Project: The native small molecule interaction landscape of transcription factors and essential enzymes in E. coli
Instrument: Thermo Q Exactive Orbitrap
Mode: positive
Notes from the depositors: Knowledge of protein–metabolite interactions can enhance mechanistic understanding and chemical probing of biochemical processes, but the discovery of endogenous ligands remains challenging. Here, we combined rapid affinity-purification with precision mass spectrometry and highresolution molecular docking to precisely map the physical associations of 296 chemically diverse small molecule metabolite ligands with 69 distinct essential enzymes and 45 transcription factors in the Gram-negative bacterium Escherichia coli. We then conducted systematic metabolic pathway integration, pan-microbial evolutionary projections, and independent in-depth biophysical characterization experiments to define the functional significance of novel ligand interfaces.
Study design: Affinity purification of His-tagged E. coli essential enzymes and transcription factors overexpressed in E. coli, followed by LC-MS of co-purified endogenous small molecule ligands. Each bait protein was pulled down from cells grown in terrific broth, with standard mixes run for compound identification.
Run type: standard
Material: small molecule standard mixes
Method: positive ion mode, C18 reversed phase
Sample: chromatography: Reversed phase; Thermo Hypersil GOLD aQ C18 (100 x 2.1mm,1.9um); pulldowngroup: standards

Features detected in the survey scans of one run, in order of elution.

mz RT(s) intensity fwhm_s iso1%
614.523 323 3.6e4 4 -
373.098 323 3.6e4 13 -
423.273 323 3.4e4 12 -
429.089 323 3.2e4 11 -
313.078 323 3.1e4 14 -
329.269 323 3.0e4 8 -
357.066 323 2.8e4 11 -
383.279 323 2.6e4 29 -
181.071 323 2.5e4 4 -
203.180 323 2.4e4 79 -
397.275 323 2.1e4 48 -
179.071 323 2.0e4 47 -
311.294 324 1.6e5 9 22
443.241 324 6.2e4 5 -
333.277 324 5.2e4 11 -
421.259 324 4.9e4 4 -
283.226 324 3.9e4 101 -
356.070 324 3.7e4 20 -
331.225 324 2.4e4 5 -
365.304 324 2.2e4 14 -
464.374 324 2.0e4 49 -
409.331 324 1.8e4 19 -
337.023 325 2.2e5 5 -
455.068 325 2.0e5 5 23
794.432 325 2.0e5 5 42
326.994 325 1.2e5 5 -
323.257 325 1.1e5 40 -
386.185 325 9.9e4 5 -
439.095 325 9.2e4 5 -
459.063 325 7.9e4 5 -
393.100 325 7.2e4 4 -
447.038 325 6.4e4 4 -
409.115 325 6.3e4 5 -
445.039 325 5.9e4 4 -
243.013 325 5.9e4 4 -
381.116 325 5.7e4 4 -
291.017 325 5.7e4 4 -
328.992 325 5.1e4 4 -
416.196 325 4.8e4 4 -
387.133 325 4.4e4 5 -
